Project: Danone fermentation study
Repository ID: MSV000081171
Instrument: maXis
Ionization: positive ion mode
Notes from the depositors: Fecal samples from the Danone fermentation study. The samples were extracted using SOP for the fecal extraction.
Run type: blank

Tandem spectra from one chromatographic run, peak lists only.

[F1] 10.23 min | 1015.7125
81.033=0.14,87.043=0.76,90.955=0.11,226.125=0.10,521.244=0.12,775.814=0.11,843.895=0.12,937.170=0.10,938.007=0.15,973.710=0.13,994.683=0.29,995.177=0.26,996.213=0.13,1012.700=0.11,1013.231=0.20,1013.291=0.11,1013.713=0.12,1015.711=1.00

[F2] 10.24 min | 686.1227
81.030=0.14,87.043=0.26,117.089=0.14,175.130=0.04,186.124=0.14,200.125=0.05,206.142=0.05,229.138=0.08,233.173=0.06,247.830=0.10,273.188=0.05,305.871=0.05,371.242=0.05,563.374=0.05,679.485=0.05,683.481=0.05,684.464=0.13,686.121=1.00

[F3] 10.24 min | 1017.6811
81.033=0.02,87.045=0.11,117.091=0.04,157.120=0.03,175.132=0.03,203.132=0.02,253.174=0.02,457.277=0.03,994.675=0.07,995.185=0.07,995.700=0.07,1012.031=0.02,1013.728=0.03,1014.240=0.02,1015.201=0.22,1015.365=0.04,1015.705=0.20,1017.687=1.00

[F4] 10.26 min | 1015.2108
81.030=0.13,87.043=0.41,117.090=0.11,158.963=0.09,175.132=0.11,203.129=0.11,233.174=0.11,313.191=0.10,337.101=0.17,994.673=0.16,995.171=0.19,995.680=0.11,996.189=0.14,997.394=0.09,1009.828=0.10,1013.239=0.17,1013.659=0.12,1015.209=1.00

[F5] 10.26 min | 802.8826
87.043=0.34,117.093=0.17,258.159=0.08,345.231=0.06,496.331=0.06,496.846=0.07,505.360=0.06,647.389=0.07,655.449=0.08,767.029=0.07,783.863=0.07,799.538=0.14,799.726=0.09,800.486=0.07,800.553=0.28,800.888=0.47,801.219=0.40,802.879=1.00

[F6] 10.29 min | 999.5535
337.106=1.00,338.110=0.19,685.438=0.20,686.442=0.10

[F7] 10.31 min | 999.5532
337.104=1.00,338.109=0.16,339.114=0.03,685.434=0.22,686.437=0.08

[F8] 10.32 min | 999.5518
337.105=1.00,338.108=0.20,685.439=0.14,686.443=0.06

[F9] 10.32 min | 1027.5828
365.136=1.00,366.142=0.17,685.433=0.11,686.445=0.07,1025.658=0.06

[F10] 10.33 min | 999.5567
337.106=1.00,338.108=0.17,339.110=0.04,685.439=0.14,686.436=0.07

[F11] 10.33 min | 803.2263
87.045=0.04,101.072=0.05,157.122=0.06,203.124=0.05,226.952=0.05,233.177=0.06,316.721=0.04,373.253=0.05,603.415=0.05,795.877=0.04,799.523=0.05,800.271=0.06,800.508=0.07,800.554=0.29,800.885=0.21,801.257=0.11,801.563=0.18,803.220=1.00

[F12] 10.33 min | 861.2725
87.045=0.06,101.071=0.06,244.172=0.06,251.184=0.05,380.246=0.06,409.774=0.10,525.358=0.05,641.454=0.13,679.468=0.05,796.551=0.05,803.555=0.09,853.616=0.06,857.615=0.05,858.571=0.05,858.915=0.15,859.284=0.18,859.600=0.22,861.268=1.00

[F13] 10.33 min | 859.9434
87.044=0.37,157.117=0.30,175.128=0.37,233.172=0.40,337.110=0.57,485.322=0.26,554.375=0.28,699.476=0.32,784.197=0.33,802.881=0.50,803.206=0.80,803.564=0.30,803.891=0.65,845.596=0.30,848.610=0.28,853.610=0.52,857.968=0.27,859.954=1.00

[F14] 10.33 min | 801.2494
117.092=0.84,139.070=0.32,158.962=0.38,175.131=0.58,215.146=0.62,371.240=0.41,389.256=0.60,447.287=0.33,467.314=0.31,575.104=0.35,601.399=0.38,795.552=0.34,797.542=0.33,798.639=0.45,798.897=0.36,799.238=0.70,799.566=1.00,799.608=0.50

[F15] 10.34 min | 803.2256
81.031=0.06,87.043=0.05,117.089=0.06,233.177=0.05,258.168=0.05,261.175=0.03,337.104=0.05,447.304=0.04,525.345=0.08,795.558=0.04,796.560=0.04,799.581=0.07,800.549=0.10,800.887=0.11,801.230=0.15,801.486=0.03,801.557=0.13,803.226=1.00

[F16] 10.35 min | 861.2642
87.045=0.05,403.273=0.05,496.335=0.07,526.362=0.05,641.430=0.05,795.538=0.05,802.883=0.05,817.571=0.04,838.512=0.05,855.597=0.06,857.501=0.05,857.551=0.09,857.666=0.05,858.595=0.09,859.281=0.11,859.419=0.05,859.615=0.12,861.264=1.00

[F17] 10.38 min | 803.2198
81.032=0.04,157.123=0.04,175.129=0.04,186.121=0.04,215.143=0.04,233.172=0.05,438.792=0.05,447.294=0.05,555.393=0.04,737.493=0.04,799.602=0.04,800.524=0.07,800.560=0.07,800.887=0.14,801.228=0.25,801.473=0.04,801.568=0.32,803.219=1.00

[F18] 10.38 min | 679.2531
175.134=0.05,327.078=0.04,337.102=0.36,338.110=0.07,365.134=1.00,366.136=0.17,367.145=0.03,383.135=0.04,439.202=0.04,495.265=0.11,496.266=0.07,551.328=0.09,552.325=0.04,607.383=0.06,631.401=0.04,663.455=0.14,664.454=0.11,677.411=0.15

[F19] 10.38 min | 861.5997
99.081=0.12,175.131=0.15,305.863=0.11,409.268=0.11,447.285=0.13,467.309=0.21,496.836=0.11,583.385=0.11,796.537=0.12,803.564=0.20,803.882=0.12,804.230=0.12,857.949=0.18,858.590=0.16,859.280=0.34,859.608=0.33,859.950=0.39,861.589=1.00

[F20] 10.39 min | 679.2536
186.123=0.03,337.104=0.48,338.107=0.06,365.134=1.00,366.139=0.22,367.150=0.03,383.135=0.04,439.204=0.05,495.268=0.09,551.331=0.08,607.392=0.07,663.451=0.12,664.459=0.08,677.408=0.18,677.488=0.03

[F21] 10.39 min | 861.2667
87.045=0.11,196.137=0.07,215.145=0.05,273.187=0.06,445.289=0.08,447.292=0.08,679.434=0.06,795.549=0.07,803.224=0.09,845.246=0.08,857.575=0.06,857.623=0.07,858.261=0.06,858.608=0.09,859.288=0.16,859.615=0.23,859.707=0.06,861.263=1.00

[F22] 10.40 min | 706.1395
81.031=0.03,117.080=0.04,175.135=0.04,200.121=0.08,226.952=0.05,243.158=0.03,337.101=0.04,365.080=0.04,365.136=1.00,366.140=0.24,367.144=0.05,371.238=0.04,467.821=0.05,687.136=0.07,703.814=0.04,704.107=0.04,704.142=0.04,704.475=0.16

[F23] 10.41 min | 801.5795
81.031=0.45,87.043=1.00,101.075=0.26,117.090=0.41,157.123=0.26,186.123=0.28,200.124=0.32,233.176=0.53,267.183=0.28,380.248=0.38,403.271=0.28,409.273=0.34,487.318=0.33,525.355=0.56,554.380=0.27,563.371=0.41,735.472=0.27,795.571=0.50

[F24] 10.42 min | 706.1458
81.029=0.09,87.043=0.09,215.143=0.05,226.949=0.06,233.168=0.07,316.206=0.05,337.103=0.18,341.195=0.04,365.134=1.00,366.139=0.20,690.801=0.05,703.162=0.06,703.419=0.07,703.639=0.07,703.823=0.15,704.140=0.05,704.474=0.22,706.140=0.89

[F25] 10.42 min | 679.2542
337.104=0.56,338.110=0.08,365.134=1.00,366.141=0.22,439.203=0.05,495.270=0.10,551.331=0.03,607.397=0.06,631.402=0.04,663.452=0.09,675.941=0.04,676.457=0.04,677.408=0.18

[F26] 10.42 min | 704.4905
81.028=0.05,87.045=0.11,101.095=0.06,117.089=0.05,175.131=0.05,200.122=0.07,322.224=0.05,337.114=0.06,365.136=1.00,366.137=0.14,456.332=0.06,487.313=0.05,516.026=0.06,597.399=0.05,684.828=0.04,701.477=0.05,701.836=0.05,702.161=0.06

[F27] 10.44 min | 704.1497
81.032=0.09,87.044=0.25,117.092=0.07,157.116=0.06,175.128=0.09,186.120=0.09,200.122=0.08,305.873=0.06,337.104=0.08,365.094=0.06,365.134=1.00,366.135=0.18,583.904=0.05,632.429=0.10,670.952=0.06,702.491=0.14,702.620=0.06,704.146=0.27

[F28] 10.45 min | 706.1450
81.031=0.05,87.044=0.21,117.091=0.12,186.124=0.04,200.120=0.07,203.123=0.06,233.167=0.04,255.155=0.03,267.182=0.04,365.135=1.00,366.139=0.20,367.143=0.03,604.399=0.03,679.456=0.06,703.815=0.14,704.152=0.21,704.484=0.22,706.144=0.79

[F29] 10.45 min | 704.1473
81.030=0.13,87.043=0.22,117.092=0.08,157.128=0.05,175.131=0.09,186.122=0.07,200.124=0.10,233.177=0.06,365.135=1.00,366.136=0.14,559.518=0.06,670.954=0.07,690.465=0.07,699.989=0.09,700.469=0.10,700.982=0.06,701.477=0.06,704.152=0.29

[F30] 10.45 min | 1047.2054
87.042=0.25,262.163=0.03,337.096=0.06,365.110=0.03,375.977=0.03,808.174=0.03,939.859=0.03,960.149=0.03,973.007=0.03,1023.690=0.05,1036.369=0.03,1044.146=0.03,1044.222=0.16,1044.731=0.19,1045.218=0.15,1045.284=0.07,1045.493=0.03,1047.204=1.00
